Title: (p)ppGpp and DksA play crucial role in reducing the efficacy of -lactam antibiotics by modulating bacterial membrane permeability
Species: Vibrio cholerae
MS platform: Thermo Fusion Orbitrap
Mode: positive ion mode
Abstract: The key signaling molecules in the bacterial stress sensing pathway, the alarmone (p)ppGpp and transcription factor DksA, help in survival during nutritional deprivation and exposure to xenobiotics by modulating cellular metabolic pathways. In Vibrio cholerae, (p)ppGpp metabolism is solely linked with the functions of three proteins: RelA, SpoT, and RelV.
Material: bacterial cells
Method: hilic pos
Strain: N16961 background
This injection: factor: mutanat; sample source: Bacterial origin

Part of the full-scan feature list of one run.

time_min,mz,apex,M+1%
6.03,376.172,8.5e3,-
6.03,331.161,6.9e3,-
6.06,625.115,6.9e4,-
6.06,408.981,6.9e4,-
6.06,393.007,6.6e4,-
6.06,371.025,5.9e4,-
6.06,285.085,5.3e4,-
6.06,681.892,4.1e4,55
6.06,355.052,3.9e4,-
6.06,193.118,3.6e4,-
6.06,741.291,3.5e4,-
6.06,225.970,3.0e4,-
6.06,313.091,2.9e4,-
6.06,286.080,2.8e4,-
6.06,307.044,2.8e4,-
6.06,500.058,2.7e4,-
6.06,670.255,2.6e4,-
6.06,288.155,2.2e4,-
6.06,192.024,2.1e4,-
6.06,242.054,1.9e4,-
6.06,398.204,1.7e4,-
6.06,314.146,1.4e4,-
6.06,780.427,1.3e4,-
6.06,289.151,1.2e4,-
6.06,342.106,7.4e3,-
6.09,194.102,6.9e4,-
6.09,187.108,6.3e4,-
6.09,131.034,5.3e4,-
6.09,200.997,4.9e4,-
6.09,344.182,4.7e4,-
6.09,584.933,4.1e4,-
6.09,375.115,3.8e4,-
6.09,614.387,3.6e4,-
6.09,333.061,2.7e4,-
6.09,879.472,2.7e4,96
6.09,327.107,2.4e4,-
6.09,226.082,2.0e4,-
6.09,132.077,1.8e4,-
6.09,545.236,1.8e4,-
6.09,227.034,1.8e4,-
6.09,258.145,1.7e4,-
6.09,300.138,1.4e4,-
6.09,558.064,1.3e4,-
6.09,346.161,1.3e4,-
6.09,556.024,1.2e4,-
6.09,418.193,1.1e4,-
6.09,286.033,1.1e4,-
6.09,195.121,9.1e3,-
6.09,318.148,8.0e3,-
6.09,324.167,6.6e3,-
6.12,213.123,6.8e4,-
6.12,231.097,6.4e4,-
6.12,284.134,5.8e4,-
6.12,880.190,5.7e4,32
6.12,130.086,5.3e4,-
6.12,157.061,5.2e4,-
6.12,471.354,4.1e4,-
6.12,566.089,3.2e4,-
6.12,74.060,2.9e4,-
6.12,626.100,2.8e4,-
6.12,146.081,2.6e4,-
6.12,384.188,2.4e4,-
6.12,85.029,2.1e4,-
6.12,213.098,2.1e4,-
6.12,576.074,2.1e4,-
6.12,162.112,2.1e4,-
6.12,660.357,2.0e4,-
6.12,306.075,1.6e4,-
6.12,316.150,1.5e4,-
6.12,584.438,1.3e4,-
6.12,180.077,8.6e3,-
6.12,470.281,8.5e3,-
6.14,472.096,6.8e4,-
6.14,584.089,6.3e4,-
6.14,358.270,6.2e4,-
6.14,276.119,5.9e4,-
6.14,253.130,5.5e4,-
6.14,180.087,5.3e4,-
6.14,325.113,5.2e4,-
6.14,162.076,4.6e4,-
6.14,689.122,4.4e4,-
6.14,808.357,4.3e4,-
6.14,134.045,3.9e4,-
6.14,314.075,3.1e4,-
6.14,405.010,2.7e4,-
6.14,343.124,2.7e4,-
6.14,304.150,1.9e4,-
6.14,233.113,1.5e4,-
6.14,639.095,1.5e4,-
6.14,274.140,1.5e4,-
6.14,727.076,1.3e4,-
6.14,144.066,9.9e3,-
6.14,488.308,8.5e3,-
6.17,288.167,6.3e4,-
6.17,245.186,4.9e4,-
6.17,730.243,4.8e4,37
6.17,620.100,3.7e4,-
6.17,129.066,3.5e4,-
6.17,621.842,3.5e4,78
6.17,184.144,3.4e4,-
6.17,345.250,3.2e4,-
6.17,331.054,2.2e4,-
6.17,370.052,2.0e4,-
6.17,349.067,2.0e4,-
6.17,306.130,1.9e4,-
6.17,270.145,1.9e4,-
6.17,284.160,1.2e4,-
6.17,262.103,1.1e4,-
6.17,665.323,1.1e4,-
6.17,347.025,9.7e3,-
6.17,344.086,7.2e3,-
6.20,382.172,7.4e4,-
6.20,277.103,6.6e4,-
6.20,515.319,6.5e4,-
6.20,136.062,5.0e4,-
6.20,248.933,4.1e4,-
6.20,497.057,3.9e4,-
6.20,315.059,3.0e4,-
6.20,362.999,2.5e4,-
6.20,558.040,2.1e4,-
6.20,232.959,2.0e4,-
6.20,331.045,1.9e4,-
6.20,616.046,1.9e4,-
6.20,210.977,1.9e4,-
6.20,378.080,1.7e4,-
6.20,342.070,1.5e4,-
6.20,132.066,1.5e4,-
6.20,423.982,1.4e4,-
6.20,365.049,1.0e4,-
6.20,582.750,9.5e3,-
6.23,219.098,6.7e4,-
6.23,268.982,6.7e4,-
6.23,72.081,6.6e4,-
6.23,306.938,5.1e4,-
6.23,89.107,4.6e4,-
6.23,150.113,4.5e4,-
6.23,387.010,4.0e4,-
6.23,231.026,3.8e4,-
6.23,484.117,3.8e4,-
6.23,640.045,3.3e4,-
6.23,716.264,2.9e4,-
6.23,270.181,2.6e4,-
6.23,290.964,2.6e4,-
6.23,97.029,2.4e4,-
6.23,478.952,2.4e4,-
6.23,204.009,2.3e4,-
6.23,336.140,2.3e4,-
6.23,371.217,2.3e4,-
6.23,195.005,2.1e4,-
6.23,186.076,1.9e4,-
6.23,593.018,1.6e4,-
6.23,536.957,1.6e4,-
6.23,76.039,1.6e4,-
6.23,462.978,1.3e4,-
6.23,112.896,1.2e4,-
6.23,449.117,1.1e4,-
6.23,158.154,8.7e3,-
6.23,672.106,7.7e3,-
6.26,137.046,5.1e4,-
6.26,307.044,3.5e4,-
6.26,213.016,3.0e4,-
6.26,324.046,2.4e4,-
6.26,417.246,2.1e4,-
6.26,253.008,2.0e4,-
6.26,292.114,2.0e4,-
6.26,203.114,1.9e4,-
6.26,248.053,1.5e4,-
6.26,336.195,1.5e4,-
6.26,248.032,1.5e4,-
6.26,664.231,1.3e4,-
6.26,361.245,1.3e4,-
6.26,487.324,1.2e4,-
6.26,741.425,1.2e4,-
6.26,86.060,1.0e4,-
6.26,319.090,9.1e3,-
6.29,244.129,6.3e4,-
6.29,109.029,6.3e4,-
6.29,470.370,3.3e4,-
6.29,375.224,3.1e4,-
6.29,428.037,2.9e4,-
6.29,322.125,2.5e4,-
6.29,360.069,2.4e4,-
6.29,566.968,2.0e4,-
6.29,403.230,1.7e4,-
6.29,600.050,1.5e4,-
6.29,116.011,1.3e4,-
6.29,101.071,1.3e4,-
6.29,606.085,1.3e4,-
6.29,301.151,1.3e4,-
6.29,169.097,1.1e4,-
6.29,302.135,8.8e3,-
6.29,86.097,7.4e3,-
6.29,684.203,5.5e3,-
6.32,402.021,7.3e4,12
6.32,551.195,7.0e4,-
6.32,106.050,6.6e4,-
6.32,226.155,5.0e4,-
6.32,273.037,4.9e4,-
6.32,112.051,4.3e4,-
6.32,258.110,4.2e4,-
